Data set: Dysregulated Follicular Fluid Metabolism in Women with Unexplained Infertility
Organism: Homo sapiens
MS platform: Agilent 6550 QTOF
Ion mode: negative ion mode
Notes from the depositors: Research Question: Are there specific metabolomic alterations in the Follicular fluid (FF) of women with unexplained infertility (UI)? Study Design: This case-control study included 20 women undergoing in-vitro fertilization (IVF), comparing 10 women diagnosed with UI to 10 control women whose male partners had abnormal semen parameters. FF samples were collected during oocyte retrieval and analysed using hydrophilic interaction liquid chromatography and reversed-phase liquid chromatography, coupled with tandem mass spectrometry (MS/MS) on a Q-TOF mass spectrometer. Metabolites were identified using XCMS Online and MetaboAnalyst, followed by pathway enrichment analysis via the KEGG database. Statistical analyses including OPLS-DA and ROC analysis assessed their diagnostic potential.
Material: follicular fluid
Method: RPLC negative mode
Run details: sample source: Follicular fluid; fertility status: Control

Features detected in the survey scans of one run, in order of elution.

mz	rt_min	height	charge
187.866	7.68	4.8e3	-
360.985	7.68	3.7e3	-
396.985	7.68	3.7e3	-
362.990	7.68	3.6e3	-
624.324	7.68	3.3e3	1
426.989	7.68	3.1e3	-
399.281	7.68	3.0e3	-
510.998	7.68	2.8e3	-
352.986	7.68	2.8e3	-
329.201	7.68	2.4e3	-
344.986	7.68	2.4e3	-
294.984	7.68	2.3e3	-
262.989	7.68	1.8e3	-
312.828	7.68	1.7e3	-
361.998	7.68	1.6e3	-
393.165	7.68	1.5e3	-
511.091	7.68	1.3e3	-
320.183	7.68	1.2e3	-
473.284	7.68	1.1e3	-
380.983	7.72	4.5e3	-
400.989	7.72	4.3e3	-
386.985	7.72	4.1e3	-
243.190	7.72	3.7e3	-
428.988	7.72	3.3e3	-
310.831	7.72	3.2e3	-
446.992	7.72	3.0e3	-
317.204	7.72	2.4e3	-
306.989	7.72	2.0e3	-
332.984	7.72	1.9e3	-
345.195	7.72	1.5e3	-
176.991	7.72	1.4e3	-
363.997	7.72	9.3e2	-
132.864	7.72	8.0e2	-
484.991	7.79	3.7e3	-
378.987	7.79	3.6e3	-
402.987	7.79	2.9e3	-
231.872	7.79	2.8e3	-
627.360	7.79	2.2e3	-
295.042	7.79	2.1e3	-
250.139	7.79	1.7e3	-
465.169	7.79	1.6e3	-
193.081	7.79	1.2e3	-
341.171	7.79	1.2e3	-
441.252	7.79	1.1e3	-
229.875	7.85	5.1e3	-
438.988	7.85	4.5e3	-
457.161	7.85	2.9e3	-
543.003	7.85	2.9e3	-
339.245	7.85	2.3e3	-
413.260	7.85	2.1e3	-
463.168	7.85	1.7e3	-
230.876	7.85	1.6e3	-
272.223	7.85	1.6e3	-
222.995	7.85	1.3e3	-
845.346	7.85	1.1e3	-
233.856	7.85	1.1e3	-
445.283	7.93	3.6e3	-
340.982	7.93	3.5e3	-
372.986	7.93	3.4e3	-
376.985	7.93	3.2e3	-
390.986	7.93	3.1e3	-
507.208	7.93	3.1e3	-
384.988	7.93	3.0e3	-
364.982	7.93	2.6e3	-
228.879	7.93	2.3e3	-
258.991	7.93	1.9e3	-
202.987	7.93	1.5e3	-
509.201	7.93	1.4e3	-
238.988	7.93	1.4e3	-
144.988	7.93	1.1e3	-
472.991	7.99	4.5e3	-
416.987	7.99	4.0e3	-
464.990	7.99	3.5e3	-
528.999	7.99	3.4e3	-
414.988	7.99	3.2e3	-
309.199	7.99	2.6e3	-
363.243	7.99	2.4e3	-
292.978	7.99	2.3e3	-
244.985	7.99	2.1e3	-
218.985	7.99	2.0e3	-
214.989	7.99	1.8e3	-
166.919	7.99	1.4e3	-
212.993	7.99	1.0e3	-
862.474	8.09	4.8e3	1
427.253	8.09	4.2e3	-
618.176	8.09	3.8e3	-
440.989	8.09	3.7e3	-
519.001	8.09	3.6e3	-
446.986	8.09	3.4e3	-
620.173	8.09	3.3e3	-
864.486	8.09	3.0e3	-
506.996	8.09	2.8e3	-
916.533	8.09	2.2e3	-
866.500	8.09	1.4e3	-
450.988	8.15	4.3e3	-
398.986	8.15	4.2e3	-
412.987	8.15	3.9e3	-
366.981	8.15	3.5e3	-
404.987	8.15	3.3e3	-
474.250	8.15	2.9e3	-
979.579	8.15	2.8e3	-
282.979	8.15	2.4e3	-
836.459	8.15	1.9e3	-
344.981	8.15	1.9e3	-
249.179	8.15	1.5e3	-
522.992	8.23	4.7e3	-
504.995	8.23	4.3e3	-
452.989	8.23	4.2e3	-
434.987	8.23	4.0e3	-
462.990	8.23	3.9e3	-
546.998	8.23	3.9e3	-
486.993	8.23	3.8e3	-
508.991	8.23	3.6e3	-
514.993	8.23	3.6e3	-
502.990	8.23	3.6e3	-
732.435	8.23	3.4e3	-
422.987	8.23	3.2e3	-
404.982	8.23	2.9e3	-
334.987	8.23	2.9e3	-
536.287	8.23	2.4e3	-
246.992	8.23	1.9e3	-
310.985	8.23	1.9e3	-
268.987	8.23	1.8e3	-
283.130	8.23	1.5e3	-
704.380	8.23	1.4e3	-
418.986	8.28	5.1e3	-
943.562	8.28	4.2e3	-
436.986	8.28	4.2e3	-
392.982	8.28	3.9e3	-
528.993	8.28	3.8e3	-
482.992	8.28	3.8e3	-
424.985	8.28	3.8e3	-
410.986	8.28	3.8e3	-
548.996	8.28	3.7e3	-
562.999	8.28	3.6e3	-
498.993	8.28	3.6e3	-
378.981	8.28	3.5e3	-
524.995	8.28	3.4e3	-
458.988	8.28	3.3e3	-
506.990	8.28	3.3e3	-
254.981	8.28	3.3e3	-
570.998	8.28	3.2e3	-
323.098	8.28	2.7e3	-
278.981	8.28	2.6e3	-
244.980	8.28	2.1e3	-
287.214	8.28	2.0e3	-
312.990	8.28	1.8e3	-
256.978	8.28	1.6e3	-
565.000	8.37	4.6e3	-
536.998	8.37	4.5e3	-
566.997	8.37	4.3e3	-
983.570	8.37	4.2e3	1
430.985	8.37	4.1e3	-
456.988	8.37	4.1e3	-
468.988	8.37	4.0e3	-
470.989	8.37	3.6e3	-
510.993	8.37	3.5e3	-
595.002	8.37	3.5e3	-
520.992	8.37	3.5e3	-
492.992	8.37	3.5e3	-
534.994	8.37	3.5e3	-
596.261	8.37	3.4e3	-
540.995	8.37	3.4e3	-
574.234	8.37	3.4e3	-
383.249	8.37	3.0e3	-
536.229	8.37	2.3e3	-
758.446	8.37	2.3e3	-
296.990	8.37	2.2e3	-
252.985	8.37	2.1e3	-
888.488	8.37	2.0e3	-
178.986	8.37	1.8e3	-
587.000	8.41	5.1e3	-
469.282	8.41	5.0e3	1
331.218	8.41	4.9e3	-
583.001	8.41	4.5e3	-
993.579	8.41	4.2e3	-
488.989	8.41	4.1e3	-
474.989	8.41	4.0e3	-
241.211	8.41	3.9e3	-
516.993	8.41	3.9e3	-
454.987	8.41	3.9e3	-
490.989	8.41	3.8e3	-
500.990	8.41	3.8e3	-
478.989	8.41	3.8e3	-
442.986	8.41	3.7e3	-
526.995	8.41	3.7e3	-
512.997	8.41	3.6e3	-
558.998	8.41	3.6e3	-
476.993	8.41	3.5e3	-
556.995	8.41	3.5e3	-
494.994	8.41	3.5e3	-
102.953	8.41	3.4e3	-
538.992	8.41	3.4e3	-
444.988	8.41	3.3e3	-
524.993	8.41	3.2e3	-
574.998	8.41	3.2e3	-
577.001	8.41	3.2e3	-
638.319	8.41	3.1e3	-
496.993	8.41	3.1e3	-
563.303	8.41	3.1e3	-
